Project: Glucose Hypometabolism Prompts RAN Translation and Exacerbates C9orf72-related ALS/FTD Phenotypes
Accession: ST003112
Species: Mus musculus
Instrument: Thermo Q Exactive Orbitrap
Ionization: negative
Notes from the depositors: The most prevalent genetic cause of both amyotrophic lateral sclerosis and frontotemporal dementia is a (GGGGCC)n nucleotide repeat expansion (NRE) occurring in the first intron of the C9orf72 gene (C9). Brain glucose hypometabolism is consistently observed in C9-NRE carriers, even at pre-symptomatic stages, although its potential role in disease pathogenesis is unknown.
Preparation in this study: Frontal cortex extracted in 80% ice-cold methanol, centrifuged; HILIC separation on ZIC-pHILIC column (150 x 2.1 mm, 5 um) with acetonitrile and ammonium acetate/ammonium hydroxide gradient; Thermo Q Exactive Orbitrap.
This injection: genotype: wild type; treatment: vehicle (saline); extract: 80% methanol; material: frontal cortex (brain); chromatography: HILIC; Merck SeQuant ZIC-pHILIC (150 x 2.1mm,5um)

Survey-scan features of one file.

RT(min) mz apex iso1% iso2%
8.60 208.119 1.4e6 9 -
8.60 142.998 6.4e5 7 -
8.62 283.078 6.0e5 10 -
8.67 127.001 1.2e6 3 -
8.69 236.005 1.5e6 6 2
8.71 254.015 4.9e6 7 2
8.71 180.066 2.7e6 10 -
8.71 146.966 3.2e5 - -
8.73 89.024 2.6e7 - -
8.73 91.003 9.3e5 - -
8.73 112.986 7.4e5 - -
8.73 140.986 3.5e5 - -
8.75 105.019 1.0e6 3 -
8.75 235.953 6.5e5 - -
8.77 146.046 1.3e6 7 -
8.90 185.022 1.3e7 5 1
8.90 377.049 3.6e6 12 3
8.90 203.020 2.0e6 8 2
8.90 358.987 1.7e6 10 7
8.90 389.049 7.2e5 11 -
8.90 359.038 4.3e5 13 -
8.90 202.012 3.9e5 - -
8.90 375.033 3.8e5 13 -
8.92 89.024 1.9e7 - -
8.92 436.964 4.0e5 16 10
8.96 189.040 1.4e6 8 -
8.98 89.024 1.9e7 0 -
9.05 181.072 1.4e6 7 1
9.07 124.991 2.1e7 2 5
9.07 317.018 1.9e6 9 5
9.07 299.007 3.6e5 9 6
9.09 298.956 1.5e6 - -
9.11 376.934 6.4e5 16 14
9.13 157.036 4.9e5 6 -
9.20 171.066 7.8e5 9 -
9.20 75.009 4.4e5 - -
9.20 173.057 3.7e5 6 4
9.26 226.996 1.7e6 - -
9.26 228.993 5.6e5 6 -
9.31 117.019 6.9e5 5 -
9.31 232.979 5.4e5 - -
9.31 208.934 4.0e5 - -
9.33 172.958 1.9e6 - -
9.33 189.004 5.8e5 6 -
9.37 89.024 1.3e7 - -
9.37 152.996 2.8e6 4 -
9.37 126.905 1.9e6 - -
9.37 345.023 9.3e5 10 -
9.37 326.961 7.2e5 9 -
9.37 318.932 5.0e5 - -
9.39 196.028 2.8e6 5 4
9.41 88.040 1.2e6 - -
9.43 155.002 2.7e6 - -
9.43 129.019 1.8e6 - -
9.43 236.005 5.0e5 - -
9.43 239.077 5.0e5 9 -
9.43 88.004 4.6e5 - -
9.45 89.024 1.3e7 - -
9.47 131.065 6.0e5 - -
9.49 316.116 9.7e6 11 2
9.49 242.080 1.8e6 8 1
9.49 112.986 4.6e5 - -
9.49 239.115 4.1e5 12 -
9.51 252.066 6.4e5 8 5
9.53 88.040 2.1e7 0 -
9.53 89.024 1.2e7 - -
9.53 387.165 3.0e6 12 2
9.53 132.030 2.2e6 5 -
9.53 181.029 8.5e5 4 4
9.55 130.051 5.0e5 7 -
9.55 343.050 4.8e5 11 -
9.57 212.065 6.6e5 - -
9.57 304.078 4.8e5 - -
9.57 189.088 4.6e5 8 -
9.59 88.040 3.3e7 0 -
9.59 89.044 1.1e6 12 -
9.61 130.062 6.4e7 5 -
9.61 261.131 4.7e6 9 1
9.61 392.201 1.8e6 13 2
9.61 131.059 6.6e5 5 -
9.61 654.340 4.9e5 24 -
9.63 88.040 3.3e7 3 -
9.63 105.019 1.2e6 4 -
9.63 523.270 3.5e5 22 -
9.63 785.409 3.0e5 32 7
9.65 129.019 1.7e6 16 -
9.65 253.130 3.2e5 12 -
9.67 127.051 1.2e6 6 -
9.67 283.113 1.1e6 - -
9.67 294.993 4.1e5 9 -
9.67 116.072 3.9e5 - -
9.69 112.052 4.7e6 5 -
9.71 131.066 1.3e6 - -
9.75 142.998 9.8e5 5 -
9.75 126.031 4.1e5 5 -
9.75 125.018 3.1e5 - -
9.77 310.078 3.4e6 11 2
9.77 173.009 2.1e6 6 1
9.77 292.067 1.8e6 11 -
9.77 119.054 1.1e6 13 -
9.77 309.094 4.2e5 17 -
9.77 208.986 4.1e5 7 31
9.77 74.025 3.4e5 - -
9.77 189.040 3.0e5 - -
9.79 118.051 2.3e7 0 1
9.79 129.019 2.2e6 - -
9.79 139.984 1.7e6 - -
9.83 154.062 3.9e6 7 -
9.83 292.016 1.9e6 - -
9.83 236.005 5.0e5 8 -
9.85 89.024 1.0e7 - -
9.85 155.002 2.9e6 - -
9.85 254.015 1.6e6 7 -
9.85 226.996 1.6e6 - -
9.85 228.993 5.2e5 8 -
9.85 235.953 4.1e5 - -
9.85 131.046 3.9e5 - -
9.91 135.030 1.8e7 4 1
9.93 327.057 1.6e6 11 3
9.93 308.995 1.2e6 - -
9.99 245.043 5.8e6 6 2
9.99 287.052 1.5e6 11 2
9.99 172.958 1.3e6 - -
10.01 124.007 6.9e5 - -
10.01 209.030 6.5e5 7 -
10.01 88.004 4.6e5 - -
10.01 189.004 4.5e5 8 -
10.01 94.980 4.3e5 - -
10.01 232.979 4.1e5 - -
10.08 319.027 1.1e6 - -
10.08 102.056 8.1e5 - -
10.08 313.113 3.3e5 13 -
10.10 297.972 1.3e6 - -
10.10 337.089 1.1e6 12 -
10.10 142.998 5.6e5 - -
10.10 292.058 4.9e5 8 -
10.12 319.078 1.1e6 11 -
10.12 167.021 1.1e6 6 -
10.12 271.004 9.3e5 - -
10.14 227.065 4.5e5 - -
10.16 102.056 9.2e6 - -
10.16 145.055 7.9e5 - -
10.16 292.036 6.4e5 8 -
10.16 79.957 5.0e5 - -
10.16 123.969 3.4e5 - -
10.18 124.001 1.0e6 - -
10.18 291.131 9.9e5 12 -
10.18 170.997 3.6e5 - -
10.18 124.000 3.1e5 - -
10.19 145.062 1.4e8 0 1
10.19 146.065 7.5e6 2 -
10.19 127.051 4.2e6 6 -
10.19 270.076 2.4e6 8 5
10.19 141.017 1.2e6 - -
10.19 146.059 1.0e6 - -
10.19 124.043 9.6e5 - -
10.19 123.972 4.5e5 - -
10.21 88.004 4.9e5 - -
10.23 89.024 8.6e6 - -
10.23 145.054 3.1e5 - -
10.25 124.007 2.5e8 0 5
10.25 102.056 1.6e7 0 -
10.25 125.007 1.8e6 - -
10.25 79.957 8.2e5 - -
10.25 145.107 3.7e5 - -
10.25 374.036 3.5e5 - -
10.27 249.022 2.8e7 4 9
10.27 125.010 5.4e6 - -
10.27 499.051 3.3e6 12 19
10.27 624.065 1.2e6 18 22
10.27 298.023 9.0e5 10 -
10.27 125.004 8.6e5 - -
10.27 103.059 8.5e5 - -
10.27 874.094 4.4e5 34 35
10.29 124.044 1.1e6 - -
10.29 123.970 1.0e6 - -
10.29 749.080 6.9e5 20 33
10.29 116.072 5.0e5 - -
10.31 124.003 1.4e6 - -
10.35 206.010 4.2e5 - -
10.37 308.098 2.9e6 13 2
10.37 433.113 1.4e6 14 4
10.39 74.025 3.1e5 - -
10.41 130.087 6.1e5 - -
10.43 155.002 3.0e6 - -
10.43 572.079 1.7e6 19 4
10.43 115.003 3.2e5 - -
10.45 316.034 2.0e6 - -
10.47 89.024 8.1e6 - -
10.49 101.024 6.2e5 - -
10.51 131.046 2.9e6 4 1
10.51 297.972 2.0e6 - -
10.51 662.101 1.6e6 27 6
10.51 540.053 3.3e5 14 -
10.53 74.025 1.7e6 3 -
10.53 225.099 1.6e6 10 -
10.53 350.114 5.2e5 12 -
10.55 254.015 1.6e6 7 2
10.55 236.005 4.6e5 6 -
10.57 141.017 1.9e6 - -
10.59 172.958 5.9e5 - -
10.59 406.075 5.8e5 13 -
10.59 339.063 4.2e5 7 -
10.61 214.048 1.4e7 6 1
10.61 104.035 3.8e6 - -
10.63 195.051 1.3e6 7 -
10.63 296.062 9.6e5 11 -
10.63 388.014 6.7e5 13 7
10.65 89.024 7.0e6 - -
10.65 278.000 8.8e5 - -
10.65 278.051 4.7e5 11 -
10.67 130.087 6.1e5 - -
10.72 208.934 4.3e6 - -
10.72 96.970 4.0e6 - -
10.72 210.931 1.8e6 - -
10.72 165.040 1.2e6 6 -
10.72 185.012 8.9e5 4 4
10.72 209.934 4.5e5 12 37
10.72 286.912 4.2e5 - -
10.72 364.129 3.3e5 17 -
10.74 104.035 1.2e7 3 1
10.74 239.115 4.1e6 10 -
10.74 174.088 9.8e5 6 -
10.74 348.087 7.9e5 16 4
10.76 142.998 1.4e6 6 -
10.76 145.014 8.2e5 5 -
10.78 226.996 3.2e7 7 34
10.78 191.020 5.0e6 6 1
10.78 208.986 4.3e6 7 35
10.78 173.009 3.9e6 6 1
10.78 129.019 3.2e6 6 1
10.78 147.030 3.1e6 6 1
10.78 99.009 1.1e6 5 -
10.78 111.009 8.4e5 7 -
10.78 87.009 5.4e5 - -
10.78 161.009 4.4e5 - -
10.78 132.868 4.2e5 - -
10.78 192.033 3.3e5 - -
10.80 117.019 1.4e6 4 2
10.80 130.957 5.0e5 - -
10.80 85.029 3.6e5 - -
10.80 471.070 3.3e5 14 -
10.82 226.012 2.2e6 8 33
10.82 424.033 1.5e6 12 -
10.82 189.004 1.0e6 8 -
10.82 112.985 4.3e5 - -
10.84 96.970 9.3e6 1 37
10.84 141.017 1.0e6 - -
10.84 382.033 3.3e5 11 31
10.85 538.083 1.3e6 18 5
10.85 404.014 3.8e5 14 30
10.87 346.055 4.5e7 11 2
10.87 218.035 3.5e6 5 32
10.87 693.118 3.3e6 22 5
10.87 536.067 6.8e5 20 -
10.87 88.004 5.4e5 - -
10.89 168.043 3.9e6 4 -
10.89 529.121 8.3e5 17 5
10.91 195.051 1.2e6 8 -
10.91 381.031 3.1e5 - -
10.93 89.024 7.1e6 - -
10.93 242.080 5.0e6 8 1
10.93 383.047 3.3e5 - -
10.95 88.004 5.7e5 - -
10.95 112.985 4.5e5 - -
10.99 155.002 2.1e6 - -
10.99 653.139 1.4e6 25 7
11.01 270.946 2.1e6 8 103
11.03 386.002 6.0e5 10 97
11.05 306.076 5.9e7 11 4
11.05 101.024 4.8e5 - -
11.07 613.160 1.5e6 26 10
11.07 130.087 5.9e5 - -
11.09 328.058 6.5e5 12 4
11.11 141.017 1.6e6 - -
11.13 254.951 1.2e6 8 105
11.15 155.002 2.1e6 - -
11.15 130.087 6.5e5 - -
11.15 482.108 3.8e5 16 -
11.17 365.036 7.2e5 17 -
11.19 115.003 1.8e6 - -
11.19 278.998 3.5e5 - -
11.21 338.073 7.6e5 13 -
11.21 228.049 5.0e5 - -
11.21 112.985 4.3e5 - -
11.23 175.087 1.1e6 - -
11.23 315.081 1.1e6 15 -
11.23 87.009 6.6e5 - -
11.23 168.028 4.5e5 - -
11.25 146.046 2.6e8 0 1
11.25 147.049 1.4e7 2 1
11.25 102.056 4.6e6 6 -
11.25 322.078 1.7e6 15 -
11.25 175.035 8.5e5 - -
11.25 190.035 5.5e5 - -
11.27 128.035 1.7e7 5 1
11.27 115.004 3.0e6 4 -
11.27 253.002 1.2e6 - -
11.27 88.004 5.8e5 - -
11.27 393.013 4.7e5 - -
11.27 113.024 3.4e5 - -
11.29 175.025 2.8e8 7 1
11.29 351.057 2.1e7 13 3
11.29 359.042 2.0e7 14 3
11.29 358.046 5.0e6 - -
11.29 174.017 4.9e6 - -
11.29 146.000 8.1e5 - -
11.29 344.059 6.5e5 19 -
11.29 437.019 6.0e5 20 -
11.29 375.002 5.0e5 - -
11.29 112.988 4.1e5 - -
11.31 132.030 9.7e5 - -
11.31 373.039 7.0e5 - -
11.31 350.049 6.1e5 - -
11.35 375.037 7.3e5 - -
11.35 87.009 5.8e5 - -
11.35 202.072 3.6e5 - -
11.35 547.121 3.4e5 21 -
11.37 160.061 1.9e6 6 -
11.37 101.024 1.0e6 6 -
11.39 367.051 2.1e6 16 4
11.39 385.062 1.0e6 16 -
11.41 155.002 2.0e6 - -
11.41 382.550 8.5e5 25 -
11.41 88.040 7.0e5 - -
11.41 114.019 4.6e5 - -
11.43 89.024 6.4e6 - -
11.43 132.024 4.2e5 - -
11.45 308.062 3.3e6 12 2
11.45 101.024 1.1e6 5 -
11.47 78.959 8.9e5 - -
11.47 324.057 3.7e5 17 -
11.49 88.040 1.4e6 2 -
11.49 287.049 9.3e5 12 -
11.49 362.077 3.5e5 - -
11.51 132.030 1.5e8 0 1
11.51 133.033 6.7e6 2 23
11.51 287.017 2.1e6 9 -
11.51 112.051 1.4e6 - -
11.51 274.104 1.3e6 13 -
11.51 363.074 1.3e6 16 2
11.51 114.019 7.9e5 - -
11.51 266.004 3.4e5 - -
11.51 214.033 3.0e5 - -
11.53 110.985 9.4e6 1 1
11.53 218.067 3.3e6 9 1
11.53 188.962 2.0e6 - -
11.53 244.022 1.2e6 6 -
11.53 282.944 9.0e5 - -
11.53 285.001 8.4e5 8 -
11.53 364.994 7.2e5 5 -
11.53 328.973 5.5e5 4 -
11.53 379.068 3.2e5 17 -
11.53 346.984 3.2e5 - -
11.55 239.077 6.5e7 9 2
11.55 179.056 3.4e7 6 1
11.55 291.048 2.4e6 8 2
11.55 141.017 1.8e6 - -
11.55 78.959 1.4e6 - -
11.55 222.978 1.2e6 - -
11.55 215.033 1.1e6 9 31
11.55 225.061 4.9e5 - -
11.55 303.012 4.7e5 9 -
11.57 209.030 1.1e6 9 -
11.57 367.105 8.0e5 12 -
11.57 266.940 5.2e5 - -
11.57 207.014 4.6e5 - -
11.57 397.079 3.5e5 - -
11.59 273.038 7.6e6 7 2
11.59 129.019 2.2e6 - -
11.59 231.062 2.2e6 9 -
11.59 155.002 2.1e6 - -
11.59 165.019 8.1e5 11 -
11.59 449.070 7.5e5 14 -
11.59 252.004 3.5e5 - -
11.63 101.024 1.1e6 - -
11.63 320.075 7.4e5 8 -
11.63 112.986 3.9e5 - -
11.63 124.040 3.5e5 - -
11.65 364.088 7.0e5 16 -
11.67 140.012 3.3e7 - -
11.67 188.056 2.1e7 8 1
11.67 281.031 2.7e6 5 1
11.67 78.959 1.7e6 - -
11.67 261.073 1.1e6 11 -
11.67 170.046 3.0e5 - -
11.69 89.024 5.5e6 - -
11.69 222.015 5.1e5 6 -
11.69 145.050 3.2e5 - -
11.73 161.045 6.5e6 7 1
11.73 129.019 1.9e6 - -
11.75 382.100 8.7e5 15 -
11.75 204.051 6.7e5 9 -
11.75 300.049 4.7e5 11 -
11.75 258.038 3.6e5 - -
11.77 89.024 6.2e6 - -
11.77 370.031 4.2e5 9 -
11.79 229.011 8.0e6 5 2
11.79 171.006 2.7e6 3 -
11.81 346.054 6.9e5 - -
